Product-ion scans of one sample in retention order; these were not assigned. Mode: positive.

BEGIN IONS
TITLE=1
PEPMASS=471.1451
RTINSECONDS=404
116.058 42
117.055 8
123.125 6
128.147 14
171.832 11
172.119 100
173.128 13
274.333 6
286.033 11
305.092 9
311.298 13
312.293 15
313.308 8
328.317 17
351.313 8
368.357 62
369.362 16
371.352 6
405.271 10
425.340 9
453.381 7
468.442 16
END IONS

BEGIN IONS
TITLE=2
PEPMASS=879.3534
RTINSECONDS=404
116.057 17
118.050 3
172.121 34
173.119 5
211.119 2
214.136 2
217.107 24
218.108 4
252.884 3
285.057 2
286.039 9
287.041 2
288.043 4
294.913 3
331.203 3
456.141 2
471.107 100
472.108 30
473.104 52
474.110 7
475.108 10
638.222 3
END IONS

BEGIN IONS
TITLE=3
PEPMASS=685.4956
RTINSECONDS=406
242.928 32
258.182 29
354.306 55
384.171 37
490.076 32
495.332 34
552.348 63
553.332 100
571.949 34
608.434 26
615.493 32
639.281 34
646.489 35
675.329 37
681.205 35
END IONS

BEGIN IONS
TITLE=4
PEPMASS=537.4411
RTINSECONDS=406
163.155 86
261.048 51
274.186 100
372.151 51
413.279 57
534.862 43
END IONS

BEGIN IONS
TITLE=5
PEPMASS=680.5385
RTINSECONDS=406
93.114 7
327.086 7
328.078 7
340.937 11
363.168 8
383.145 24
439.202 47
440.216 18
444.656 9
495.272 100
496.274 21
551.329 67
552.332 38
553.338 5
607.390 91
608.389 16
609.414 7
638.846 6
663.465 20
664.462 10
END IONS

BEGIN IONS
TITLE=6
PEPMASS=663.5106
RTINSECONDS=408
251.048 6
325.118 4
327.083 9
363.181 8
381.183 7
383.150 49
384.150 17
428.370 8
439.209 49
440.210 10
441.215 8
495.270 100
496.273 35
496.491 4
497.281 6
514.403 4
551.334 80
552.338 49
553.333 10
607.401 24
608.392 9
609.396 6
END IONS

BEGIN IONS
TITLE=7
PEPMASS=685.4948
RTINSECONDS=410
113.103 81
158.957 100
168.011 72
329.258 75
475.109 66
495.285 66
609.390 75
610.413 66
670.585 62
END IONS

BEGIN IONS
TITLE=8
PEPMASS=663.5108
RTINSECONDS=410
147.122 12
151.053 6
252.064 7
307.023 6
327.087 8
363.169 4
383.145 27
384.144 17
439.207 55
440.211 9
441.210 5
495.275 58
496.275 34
497.267 8
498.297 4
532.561 7
551.332 100
552.335 42
553.334 4
607.389 28
608.398 8
622.489 5
END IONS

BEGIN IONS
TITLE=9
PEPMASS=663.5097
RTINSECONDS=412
147.114 7
327.076 18
328.089 3
363.167 3
383.142 28
384.144 8
417.227 2
439.206 40
440.206 18
495.266 100
496.271 37
497.279 6
525.988 2
548.817 2
551.328 78
552.336 21
553.339 8
554.343 3
592.278 2
607.391 38
608.394 11
609.395 4
END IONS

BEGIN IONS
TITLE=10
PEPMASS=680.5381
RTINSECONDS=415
150.099 9
171.148 8
251.053 17
265.870 7
307.101 11
344.194 7
383.150 19
420.857 11
439.206 58
440.208 19
495.262 100
496.268 19
497.276 19
551.330 92
552.321 10
553.354 8
554.359 6
607.399 57
608.405 43
643.281 11
663.454 16
664.460 10
END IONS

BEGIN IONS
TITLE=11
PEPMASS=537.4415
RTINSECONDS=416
211.168 72
329.249 49
369.222 70
413.297 46
415.763 49
481.945 47
495.324 86
496.308 39
534.362 100
END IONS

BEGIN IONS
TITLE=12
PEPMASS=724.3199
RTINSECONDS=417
433.123 2
667.207 3
683.242 19
684.242 8
685.238 8
685.446 100
686.241 4
686.450 23
END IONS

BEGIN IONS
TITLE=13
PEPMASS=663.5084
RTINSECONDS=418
223.061 5
251.050 6
307.111 11
308.129 4
327.079 7
328.091 5
363.169 6
383.151 31
384.148 14
385.142 6
439.208 58
440.204 19
461.796 3
482.530 3
495.269 100
496.270 41
497.270 5
551.335 82
552.336 29
553.341 5
607.391 41
608.404 9
END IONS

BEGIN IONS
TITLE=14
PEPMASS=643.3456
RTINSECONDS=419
198.990 100
283.275 51
286.179 62
510.206 49
END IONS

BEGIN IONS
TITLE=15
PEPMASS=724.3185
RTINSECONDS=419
361.056 2
415.104 2
495.266 3
607.380 2
667.199 3
669.201 2
683.234 22
684.240 7
685.234 8
685.439 100
686.227 2
686.445 23
END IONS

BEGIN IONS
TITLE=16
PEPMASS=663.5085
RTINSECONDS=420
219.178 3
251.052 6
271.186 4
327.077 8
328.072 3
329.245 3
363.184 6
383.139 37
384.144 5
439.200 41
440.203 16
441.204 4
495.267 100
496.279 23
497.267 10
499.790 4
551.328 62
552.333 22
553.331 3
565.489 4
607.390 26
608.400 6
END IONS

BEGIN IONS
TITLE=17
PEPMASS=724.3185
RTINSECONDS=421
667.220 3
683.236 10
684.228 4
685.227 6
685.437 100
686.442 19
687.439 3
END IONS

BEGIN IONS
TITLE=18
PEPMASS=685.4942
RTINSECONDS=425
171.106 50
173.084 100
309.126 63
384.151 50
496.263 44
537.396 44
539.393 50
551.361 60
552.309 81
638.622 67
643.316 31
664.968 48
667.452 50
681.944 33
END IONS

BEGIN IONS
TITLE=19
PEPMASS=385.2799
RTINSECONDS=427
102.015 16
118.976 4
160.998 53
162.995 5
231.104 2
273.123 100
274.124 14
275.120 6
END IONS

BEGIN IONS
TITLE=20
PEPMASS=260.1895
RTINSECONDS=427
119.085 12
130.067 14
146.066 11
147.069 53
159.061 20
160.076 14
172.075 12
174.059 16
175.067 100
176.070 12
186.061 34
188.081 22
189.082 17
192.074 20
258.156 19
END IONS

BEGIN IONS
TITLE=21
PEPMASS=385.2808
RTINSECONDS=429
102.016 23
118.977 6
160.999 66
161.998 2
162.999 5
231.100 2
273.125 100
274.125 12
275.122 8
END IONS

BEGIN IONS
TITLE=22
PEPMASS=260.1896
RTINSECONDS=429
107.984 5
117.063 5
118.058 5
133.057 16
146.067 25
147.073 23
158.047 5
159.070 12
162.058 14
173.097 4
174.063 5
175.068 100
176.065 15
186.061 19
187.063 9
188.072 15
189.076 8
201.109 4
END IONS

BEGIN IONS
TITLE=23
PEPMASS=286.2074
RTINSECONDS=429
132.083 10
142.064 11
146.062 11
159.069 24
172.080 11
174.060 18
175.065 44
176.070 11
177.053 10
183.074 7
186.061 100
187.064 13
188.074 14
189.082 25
199.107 7
200.071 7
202.088 14
214.100 9
219.104 7
268.768 9
284.201 15
END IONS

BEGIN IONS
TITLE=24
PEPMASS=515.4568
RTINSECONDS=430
116.058 6
143.031 6
157.098 7
158.973 6
172.117 9
174.105 9
189.161 8
195.125 7
210.056 8
260.185 5
473.115 6
497.429 5
513.417 100
513.768 7
END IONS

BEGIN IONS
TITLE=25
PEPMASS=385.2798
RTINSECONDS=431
91.053 5
102.016 47
118.980 10
122.059 9
126.042 13
144.054 6
147.123 7
160.997 71
162.992 19
217.098 5
231.104 10
273.123 100
274.132 20
275.120 15
325.336 5
341.231 5
END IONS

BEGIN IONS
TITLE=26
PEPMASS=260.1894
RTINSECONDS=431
103.054 6
120.046 9
130.074 12
132.044 6
146.063 14
147.074 7
159.085 7
174.045 6
175.066 100
176.073 11
186.092 16
187.053 9
188.069 16
189.078 13
244.172 7
END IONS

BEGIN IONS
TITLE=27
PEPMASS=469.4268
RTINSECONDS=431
88.079 23
116.057 18
123.118 35
161.142 24
172.122 100
174.113 17
208.083 31
260.173 17
270.043 17
286.049 33
294.038 22
311.303 22
349.190 27
368.343 11
376.344 17
394.349 17
466.312 16
466.436 18
467.359 11
END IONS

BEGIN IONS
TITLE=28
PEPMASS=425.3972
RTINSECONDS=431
188.031 43
336.210 72
357.156 39
392.276 76
408.293 43
422.353 37
423.339 100
END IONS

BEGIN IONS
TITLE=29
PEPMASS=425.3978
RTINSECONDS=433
333.200 6
347.226 9
350.214 8
352.245 5
391.262 9
407.300 13
408.323 5
423.330 100
END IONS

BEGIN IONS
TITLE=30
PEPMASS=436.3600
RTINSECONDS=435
149.146 12
183.141 20
216.120 16
342.242 11
351.232 10
352.231 12
364.228 14
365.235 24
367.222 12
378.223 12
380.264 100
380.881 16
381.262 18
420.289 48
421.290 29
END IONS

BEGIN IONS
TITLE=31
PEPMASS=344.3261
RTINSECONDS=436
120.080 14
146.064 14
173.859 12
175.063 11
191.128 12
216.143 7
230.154 14
244.176 11
245.177 12
286.219 15
315.261 9
328.266 100
329.273 42
330.280 14
342.242 10
END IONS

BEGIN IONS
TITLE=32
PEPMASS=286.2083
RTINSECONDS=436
92.065 25
146.068 11
147.066 17
150.058 15
158.064 17
172.082 13
174.058 12
175.064 100
176.077 15
184.073 26
186.058 92
188.076 46
189.074 17
200.076 20
201.080 19
214.101 14
240.133 15
284.200 13
END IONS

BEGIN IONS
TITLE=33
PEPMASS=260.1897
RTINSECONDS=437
89.039 10
144.083 17
146.064 42
147.072 47
159.076 13
175.065 100
176.063 26
186.057 20
188.073 13
189.080 13
202.088 10
204.101 14
206.087 11
258.156 13
END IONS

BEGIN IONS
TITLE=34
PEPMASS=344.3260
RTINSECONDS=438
175.072 47
186.094 32
230.154 29
286.219 41
314.266 39
328.270 100
329.266 48
341.394 32
342.245 38
END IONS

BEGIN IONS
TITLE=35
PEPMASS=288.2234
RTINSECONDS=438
145.072 10
146.055 30
147.064 23
160.074 15
162.056 10
172.071 16
174.055 24
175.064 52
176.068 10
184.074 14
186.062 53
186.817 10
188.076 55
190.089 10
198.095 19
200.060 9
202.094 14
258.191 12
286.181 100
END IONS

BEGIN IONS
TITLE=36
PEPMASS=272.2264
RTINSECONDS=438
147.067 16
156.083 16
158.065 21
159.071 79
160.082 16
172.079 94
173.083 18
184.083 100
185.095 21
186.086 19
199.093 14
201.080 18
202.075 20
227.926 16
270.187 69
END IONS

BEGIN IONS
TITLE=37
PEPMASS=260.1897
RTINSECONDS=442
109.079 25
133.056 18
146.057 16
147.066 47
174.053 17
175.071 100
176.072 23
188.069 25
189.089 22
202.083 13
214.120 17
258.157 15
END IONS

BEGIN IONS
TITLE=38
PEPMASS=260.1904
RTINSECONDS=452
147.060 42
174.056 73
175.063 100
176.087 58
186.059 46
258.157 44
END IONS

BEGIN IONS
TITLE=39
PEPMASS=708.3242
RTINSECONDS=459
131.971 4
225.068 4
275.835 6
299.025 11
315.059 5
317.040 11
383.087 7
433.130 7
477.157 4
596.133 4
651.204 20
652.221 4
653.205 8
654.206 5
667.240 100
667.746 8
668.244 37
668.743 5
669.238 49
670.252 14
671.210 7
685.258 5
END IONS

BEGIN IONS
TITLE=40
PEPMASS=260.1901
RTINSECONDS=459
134.066 23
146.065 19
147.073 32
159.095 18
161.077 14
175.067 100
176.072 42
186.057 14
188.071 27
199.089 20
258.151 27
END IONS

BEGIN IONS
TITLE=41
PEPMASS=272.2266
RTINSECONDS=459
158.066 24
159.070 37
160.083 19
172.082 69
184.076 100
185.079 19
186.061 12
187.097 22
200.106 25
225.776 15
270.185 90
END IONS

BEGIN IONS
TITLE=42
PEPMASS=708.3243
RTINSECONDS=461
192.984 7
253.097 9
299.026 11
302.028 10
319.032 19
333.055 7
335.076 14
384.100 8
410.086 7
415.125 13
464.072 15
465.143 8
475.122 8
515.141 8
553.338 9
569.559 12
635.171 7
651.224 7
667.240 100
668.248 15
669.239 22
687.276 8
END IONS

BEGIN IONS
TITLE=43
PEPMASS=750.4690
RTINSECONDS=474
410.243 8
549.285 10
617.523 9
631.485 5
693.355 20
694.355 9
695.374 13
709.384 100
710.392 20
711.384 63
712.378 8
END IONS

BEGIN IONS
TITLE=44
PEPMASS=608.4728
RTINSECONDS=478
161.110 92
255.232 100
265.974 80
316.046 100
END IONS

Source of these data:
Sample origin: Pseudomonas aeruginosa
Acquired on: microTOF LC
Study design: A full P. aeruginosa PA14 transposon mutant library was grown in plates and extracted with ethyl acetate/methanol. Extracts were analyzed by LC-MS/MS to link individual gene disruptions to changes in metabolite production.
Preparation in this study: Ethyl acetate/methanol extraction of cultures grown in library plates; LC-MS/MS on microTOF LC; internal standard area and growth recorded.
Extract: ethyl acetate/methanol
Strain: PA14
Genotype: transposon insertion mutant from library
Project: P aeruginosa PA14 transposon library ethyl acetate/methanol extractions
